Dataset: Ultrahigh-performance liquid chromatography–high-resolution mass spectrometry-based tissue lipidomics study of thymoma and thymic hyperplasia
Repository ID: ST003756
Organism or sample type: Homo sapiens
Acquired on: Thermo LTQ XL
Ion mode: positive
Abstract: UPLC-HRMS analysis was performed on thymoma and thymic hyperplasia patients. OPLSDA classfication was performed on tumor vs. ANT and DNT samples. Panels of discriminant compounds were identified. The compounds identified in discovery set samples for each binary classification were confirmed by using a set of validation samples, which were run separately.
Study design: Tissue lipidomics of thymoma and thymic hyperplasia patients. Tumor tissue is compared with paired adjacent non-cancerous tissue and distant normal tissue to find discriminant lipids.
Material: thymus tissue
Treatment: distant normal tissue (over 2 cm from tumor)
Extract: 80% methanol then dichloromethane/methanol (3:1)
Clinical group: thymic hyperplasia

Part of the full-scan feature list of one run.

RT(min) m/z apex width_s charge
0.16 429.395 8.4e3 24 -
0.24 429.418 9.3e3 16 -
0.31 113.107 4.7e4 13 -
0.31 452.384 8.5e3 23 -
0.38 429.397 1.0e4 8 -
0.38 384.358 1.0e4 12 -
0.40 332.332 1.8e4 15 -
0.42 358.368 3.2e4 18 1
0.44 382.332 2.2e4 4 -
0.44 412.379 1.6e4 6 -
0.44 356.353 9.2e3 14 -
0.45 137.045 4.5e4 6 -
0.45 198.253 1.3e4 12 -
0.47 150.113 4.5e4 3 -
0.48 218.139 8.1e4 5 -
0.48 358.201 7.2e4 6 1
0.48 106.086 3.3e4 5 -
0.48 160.134 2.9e4 6 -
0.48 522.201 2.3e4 9 -
0.48 248.149 1.6e4 6 -
0.48 133.080 1.5e4 8 -
0.50 432.279 5.1e4 6 -
0.50 437.234 4.4e4 5 -
0.50 143.049 4.3e4 7 -
0.50 409.189 4.2e4 4 -
0.50 481.260 4.1e4 5 -
0.50 196.865 3.3e4 4 -
0.50 130.097 3.0e4 6 -
0.50 476.305 2.7e4 6 -
0.50 437.242 2.6e4 4 -
0.50 527.156 2.4e4 6 -
0.50 232.154 2.0e4 8 -
0.50 249.156 1.8e4 5 -
0.50 525.286 1.6e4 4 -
0.50 476.313 1.3e4 4 -
0.50 689.208 1.2e4 5 -
0.50 358.206 1.0e4 6 -
0.51 388.254 8.4e4 6 -
0.51 138.906 7.7e4 4 -
0.51 280.093 6.9e4 5 -
0.51 172.095 5.7e4 4 -
0.51 105.103 5.5e4 5 -
0.51 221.186 5.1e4 4 -
0.51 206.894 5.1e4 4 -
0.51 191.040 3.5e4 5 -
0.51 140.903 3.4e4 4 -
0.51 144.102 2.8e4 8 -
0.51 393.214 2.6e4 7 -
0.51 150.105 2.5e4 5 -
0.51 198.862 2.0e4 4 -
0.51 291.070 2.0e4 5 -
0.51 160.133 1.9e4 8 -
0.51 296.066 1.3e4 4 -
0.51 520.329 1.2e4 10 -
0.53 300.202 7.0e4 7 -
0.53 453.208 6.8e4 6 1
0.53 203.150 6.7e4 5 -
0.53 135.003 5.6e4 4 -
0.53 497.234 4.2e4 6 -
0.53 162.116 4.2e4 7 -
0.53 176.066 3.4e4 4 -
0.53 177.135 3.1e4 4 -
0.53 294.940 3.1e4 4 -
0.53 170.033 2.9e4 4 -
0.53 208.891 2.6e4 4 -
0.53 284.910 2.4e4 4 -
0.53 300.884 2.1e4 4 -
0.53 123.971 1.9e4 4 -
0.53 192.024 1.9e4 5 -
0.53 229.155 1.9e4 11 -
0.53 194.115 1.8e4 4 -
0.53 292.181 1.8e4 4 -
0.53 188.128 1.7e4 5 -
0.53 585.286 1.6e4 5 -
0.53 130.050 1.5e4 8 -
0.53 134.018 1.2e4 4 -
0.53 294.577 8.7e3 4 -
0.53 194.139 8.1e3 5 -
0.54 277.105 8.4e4 6 -
0.54 387.179 8.2e4 4 -
0.54 182.081 8.0e4 7 -
0.54 130.159 7.0e4 6 -
0.54 120.065 6.7e4 10 -
0.54 290.212 6.4e4 6 -
0.54 146.118 4.8e4 8 -
0.54 106.049 4.6e4 10 -
0.54 235.181 3.9e4 6 -
0.54 162.115 3.8e4 7 -
0.54 169.059 3.8e4 4 -
0.54 218.920 3.7e4 5 -
0.54 105.042 3.4e4 6 -
0.54 250.178 3.3e4 5 -
0.54 256.176 3.1e4 9 -
0.54 310.913 2.6e4 5 -
0.54 164.909 2.6e4 6 -
0.54 234.894 2.5e4 4 -
0.54 248.871 2.4e4 5 -
0.54 205.097 2.2e4 9 -
0.54 284.220 2.2e4 5 -
0.54 181.010 2.2e4 5 -
0.54 306.264 2.2e4 4 -
0.54 154.881 2.1e4 4 -
0.54 338.328 2.0e4 13 -
0.54 200.124 1.9e4 12 -
0.54 195.123 1.8e4 8 -
0.54 172.133 1.8e4 9 -
0.54 224.105 1.5e4 4 -
0.54 269.088 1.5e4 7 -
0.54 108.948 1.5e4 5 -
0.54 150.104 1.5e4 6 -
0.54 224.865 1.5e4 4 -
0.54 162.106 1.5e4 5 -
0.54 164.117 1.3e4 5 -
0.54 163.978 1.3e4 5 -
0.54 207.014 1.3e4 6 -
0.54 368.871 1.2e4 4 -
0.54 129.066 1.2e4 9 -
0.54 186.149 1.2e4 4 -
0.54 138.049 1.2e4 7 -
0.54 162.050 1.0e4 4 -
0.54 792.988 7.4e3 6 -
0.56 258.900 3.4e4 5 -
0.56 190.912 3.1e4 5 -
0.56 266.153 2.6e4 5 -
0.56 114.893 2.5e4 4 -
0.56 438.203 2.4e4 8 -
0.56 541.260 2.0e4 5 -
0.56 233.080 1.9e4 4 -
0.56 185.960 1.9e4 5 -
0.56 453.216 1.7e4 9 -
0.56 133.060 1.6e4 8 -
0.56 154.072 1.6e4 6 -
0.56 156.877 1.5e4 4 -
0.56 566.225 1.5e4 4 -
0.56 283.548 8.8e3 13 -
0.56 286.202 8.8e3 6 -
0.56 162.104 8.2e3 6 -
0.57 453.154 4.8e4 7 -
0.57 404.216 2.6e4 7 -
0.57 404.196 2.2e4 4 -
0.57 214.181 2.0e4 8 -
0.59 682.427 5.9e4 6 1
0.59 432.223 3.1e4 8 -
0.59 393.275 2.6e4 7 -
0.59 823.364 2.1e4 7 -
0.59 842.344 1.8e4 6 -
0.59 241.542 1.4e4 8 -
0.60 715.533 7.6e4 5 1
0.60 283.742 6.7e4 15 -
0.60 198.247 5.6e4 6 -
0.60 465.026 2.4e4 5 -
0.60 432.261 2.2e4 10 -
0.60 829.435 2.0e4 5 -
0.60 334.295 1.8e4 7 -
0.60 618.343 1.7e4 8 -
0.60 274.369 1.6e4 7 -
0.60 260.260 1.6e4 5 -
0.60 244.191 1.3e4 4 -
0.62 274.254 8.0e4 6 1
0.62 449.347 7.8e4 6 1
0.62 768.537 7.6e4 5 1
0.62 274.247 6.9e4 7 -
0.62 274.301 6.6e4 7 -
0.62 400.282 5.4e4 6 -
0.62 828.418 5.2e4 4 -
0.62 660.445 4.9e4 4 1
0.62 200.118 3.7e4 9 -
0.62 754.485 3.4e4 6 -
0.62 768.551 3.0e4 6 -
0.62 851.409 2.3e4 7 -
0.62 672.512 2.1e4 4 -
0.62 818.409 2.0e4 6 1
0.62 274.389 1.6e4 7 -
0.62 274.380 1.6e4 5 -
0.62 312.231 1.5e4 4 -
0.62 274.169 1.5e4 5 -
0.62 216.160 1.3e4 11 -
0.62 505.411 1.3e4 4 -
0.62 363.336 1.3e4 8 -
0.62 546.305 1.3e4 4 -
0.62 242.212 1.2e4 5 -
0.62 190.126 1.2e4 9 -
0.62 113.293 1.1e4 7 -
0.62 726.449 9.7e3 5 -
0.62 283.645 8.6e3 8 -
0.63 444.097 8.0e4 7 1
0.63 605.498 7.0e4 6 1
0.63 406.352 5.5e4 7 -
0.63 230.176 5.3e4 8 -
0.63 846.440 4.9e4 6 1
0.63 770.458 4.6e4 5 1
0.63 851.394 3.0e4 7 1
0.63 1024.776 2.9e4 4 1
0.63 671.506 2.8e4 5 -
0.63 755.488 2.7e4 4 -
0.63 428.334 2.6e4 5 -
0.63 391.353 2.5e4 9 -
0.63 800.474 2.1e4 13 -
0.63 376.263 2.1e4 5 -
0.63 130.086 1.7e4 15 -
